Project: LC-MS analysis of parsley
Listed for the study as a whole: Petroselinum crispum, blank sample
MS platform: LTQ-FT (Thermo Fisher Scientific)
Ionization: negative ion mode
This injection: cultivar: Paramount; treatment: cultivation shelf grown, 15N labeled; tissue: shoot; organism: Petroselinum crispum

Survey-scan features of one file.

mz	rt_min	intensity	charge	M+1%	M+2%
689.2920	12.01	2.5e4	-	-	-
447.1356	12.01	2.0e4	-	-	-
195.0511	12.04	8.4e4	1	9	-
333.0487	12.04	7.5e4	-	-	-
215.0321	12.04	4.7e4	-	-	-
326.1090	12.04	2.7e4	1	33	-
147.0431	12.04	2.6e4	-	-	-
651.2112	12.07	1.1e5	-	-	-
147.0425	12.07	8.7e4	1	10	-
357.1166	12.07	6.3e4	-	-	-
417.1247	12.07	3.6e4	1	14	-
405.1425	12.07	3.4e4	-	-	-
457.0960	12.07	3.2e4	-	-	-
223.0454	12.07	2.3e4	-	-	-
215.0325	12.10	5.1e4	-	-	-
207.0503	12.10	4.2e4	-	-	-
405.1246	12.10	4.2e4	-	-	-
245.0432	12.10	2.7e4	-	-	-
227.0770	12.13	1.1e5	-	-	-
217.0476	12.13	4.7e4	-	-	-
355.0876	12.13	3.4e4	-	-	-
223.0460	12.13	2.5e4	-	-	-
427.1218	12.13	2.2e4	-	-	-
552.7487	12.13	2.2e4	-	-	-
329.1169	12.13	2.2e4	-	-	-
517.1405	12.16	4.3e4	-	-	-
690.9382	12.16	2.9e4	-	-	-
179.0555	12.16	2.8e4	-	-	-
328.1248	12.16	2.8e4	1	24	-
315.1421	12.16	2.2e4	-	-	-
219.0449	12.16	2.1e4	-	-	-
439.0854	12.19	9.5e4	-	-	-
377.1298	12.19	9.0e4	1	16	-
217.0481	12.19	7.7e4	-	-	-
527.1149	12.19	3.1e4	-	-	-
239.0765	12.19	2.7e4	-	-	-
219.0456	12.19	2.3e4	-	-	-
563.1955	12.25	6.4e4	1	19	-
421.1558	12.25	2.8e4	-	-	-
228.0800	12.25	2.6e4	-	-	-
